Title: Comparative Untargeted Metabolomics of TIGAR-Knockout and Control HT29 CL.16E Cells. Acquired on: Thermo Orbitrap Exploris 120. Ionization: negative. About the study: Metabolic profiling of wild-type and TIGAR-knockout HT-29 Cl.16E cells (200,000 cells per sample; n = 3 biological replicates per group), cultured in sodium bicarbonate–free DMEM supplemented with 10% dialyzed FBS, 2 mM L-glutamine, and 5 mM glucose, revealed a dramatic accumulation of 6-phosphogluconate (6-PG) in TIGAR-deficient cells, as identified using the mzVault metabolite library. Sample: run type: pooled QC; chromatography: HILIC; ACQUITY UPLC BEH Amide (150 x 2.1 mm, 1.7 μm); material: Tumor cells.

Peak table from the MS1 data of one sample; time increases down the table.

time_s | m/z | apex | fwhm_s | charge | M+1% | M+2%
165 | 943.346 | 5.9e5 | 12 | - | - | -
165 | 499.656 | 5.9e5 | 6 | - | - | -
165 | 305.097 | 1.8e6 | 4 | 1 | 13 | -
165 | 732.000 | 7.1e5 | 24 | - | - | -
165 | 140.986 | 2.2e6 | 19 | - | - | -
166 | 947.008 | 7.4e5 | 3 | - | - | -
166 | 197.973 | 5.6e5 | 70 | - | - | -
166 | 892.008 | 5.7e5 | 5 | - | - | -
166 | 943.014 | 8.6e5 | 39 | - | - | -
166 | 729.337 | 5.3e5 | 9 | - | - | -
167 | 176.056 | 1.0e6 | 30 | - | - | -
167 | 730.003 | 7.3e5 | 29 | - | - | -
167 | 1014.683 | 5.4e5 | 25 | - | - | -
167 | 714.508 | 5.2e5 | 4 | - | - | -
167 | 500.321 | 5.1e5 | 7 | - | - | -
167 | 94.981 | 3.3e6 | 21 | - | - | -
167 | 140.976 | 1.7e6 | 82 | - | - | -
167 | 979.348 | 1.3e6 | 48 | - | - | -
167 | 693.990 | 1.0e6 | 2 | 1 | 50 | -
167 | 837.507 | 8.8e5 | 12 | - | - | -
167 | 76.667 | 6.7e5 | 2 | - | - | -
167 | 767.335 | 6.0e5 | 25 | - | - | -
167 | 1015.349 | 5.7e5 | 1 | - | - | -
167 | 171.832 | 5.3e5 | 7 | - | - | -
167 | 76.445 | 5.1e5 | 2 | - | - | -
167 | 766.669 | 6.5e5 | 16 | - | - | -
167 | 138.941 | 5.7e5 | 63 | - | - | -
167 | 784.005 | 5.5e5 | 5 | - | - | -
168 | 79.957 | 1.3e6 | 21 | - | - | -
168 | 876.005 | 6.1e5 | 25 | - | - | -
168 | 273.128 | 8.7e5 | 29 | - | - | -
168 | 980.679 | 1.3e6 | 53 | - | - | -
168 | 945.011 | 1.2e6 | 45 | - | - | -
168 | 1016.681 | 5.1e5 | 9 | - | - | -
169 | 109.942 | 1.6e6 | 67 | - | - | -
169 | 927.011 | 5.1e5 | 14 | - | - | -
169 | 696.664 | 8.8e5 | 57 | - | - | -
170 | 945.510 | 9.5e5 | 28 | 2 | 132 | -
171 | 242.176 | 1.4e6 | 6 | - | - | -
172 | 695.998 | 1.2e6 | 67 | - | - | -
172 | 112.988 | 7.3e5 | 23 | - | - | -
172 | 171.832 | 5.2e5 | 2 | - | - | -
175 | 840.532 | 9.4e5 | 3 | 1 | 53 | -
175 | 261.107 | 7.6e5 | 3 | - | - | -
175 | 842.548 | 5.1e5 | 5 | - | - | -
175 | 305.097 | 1.4e6 | 3 | 1 | 17 | -
176 | 814.516 | 7.1e5 | 3 | 1 | 49 | -
177 | 820.563 | 4.1e6 | 4 | 1 | 48 | 29
177 | 816.533 | 6.6e5 | 5 | 1 | 49 | -
177 | 818.548 | 1.3e6 | 3 | 1 | 47 | -
178 | 778.552 | 7.5e5 | 5 | - | - | -
178 | 806.547 | 6.2e5 | 4 | 1 | 51 | 31
178 | 780.569 | 5.4e5 | 4 | 1 | 50 | 35
179 | 794.547 | 4.2e6 | 4 | 1 | 49 | 36
179 | 790.516 | 8.8e5 | 3 | 1 | 48 | -
179 | 119.035 | 7.5e5 | 13 | - | - | -
179 | 200.050 | 6.1e5 | 28 | - | - | -
179 | 753.540 | 6.3e5 | 4 | - | - | -
179 | 410.058 | 5.8e5 | 4 | - | - | -
180 | 780.532 | 7.4e5 | 4 | 1 | 50 | 38
180 | 778.516 | 7.0e5 | 3 | 1 | 39 | -
180 | 171.832 | 5.7e5 | 4 | - | - | -
180 | 101.036 | 8.4e5 | 7 | - | - | -
180 | 156.041 | 5.6e5 | 5 | - | - | -
180 | 246.073 | 3.3e6 | 5 | - | - | -
180 | 129.031 | 3.2e6 | 6 | 1 | 6 | -
180 | 228.028 | 1.4e6 | 10 | - | - | -
180 | 752.537 | 1.4e6 | 4 | - | - | -
180 | 183.007 | 1.0e6 | 10 | - | - | -
180 | 764.500 | 4.2e6 | 3 | 1 | 50 | 23
180 | 85.169 | 5.9e5 | 3 | - | - | -
181 | 284.047 | 3.3e6 | 6 | - | - | -
182 | 100.004 | 1.9e6 | 11 | - | - | -
182 | 752.501 | 6.5e5 | 3 | 1 | 48 | 42
182 | 167.837 | 1.3e6 | 8 | - | - | -
182 | 738.485 | 3.3e6 | 3 | 1 | 44 | 29
184 | 129.019 | 6.0e5 | 12 | - | - | -
184 | 177.040 | 1.3e6 | 12 | - | - | -
184 | 712.469 | 6.5e5 | 3 | 1 | 43 | 34
185 | 215.014 | 3.1e6 | 12 | - | - | -
185 | 288.047 | 2.2e6 | 3 | 1 | 11 | -
185 | 409.074 | 2.2e6 | 2 | 1 | 18 | 34
185 | 214.021 | 6.6e5 | 12 | - | - | -
186 | 445.051 | 1.5e6 | 2 | 1 | 21 | 67
186 | 553.306 | 7.9e5 | 3 | 1 | 32 | -
187 | 556.306 | 8.3e5 | 4 | 1 | 25 | -
188 | 329.191 | 9.1e5 | 2 | 1 | 15 | -
188 | 412.074 | 7.3e5 | 3 | - | - | -
188 | 226.028 | 5.1e6 | 4 | 1 | 11 | 32
190 | 232.925 | 7.2e5 | 31 | - | - | -
190 | 240.043 | 1.5e6 | 2 | - | - | -
190 | 167.837 | 8.6e5 | 4 | - | - | -
190 | 242.040 | 6.2e5 | 2 | 1 | 13 | -
191 | 710.417 | 7.1e5 | 3 | 1 | 43 | 34
191 | 288.030 | 5.9e5 | 2 | - | - | -
191 | 224.068 | 6.8e6 | 2 | 1 | 10 | -
191 | 287.063 | 4.4e6 | 2 | 1 | 9 | -
191 | 323.040 | 8.8e5 | 2 | - | - | -
191 | 180.078 | 1.2e6 | 2 | - | - | -
191 | 307.112 | 8.2e5 | 2 | 1 | 17 | -
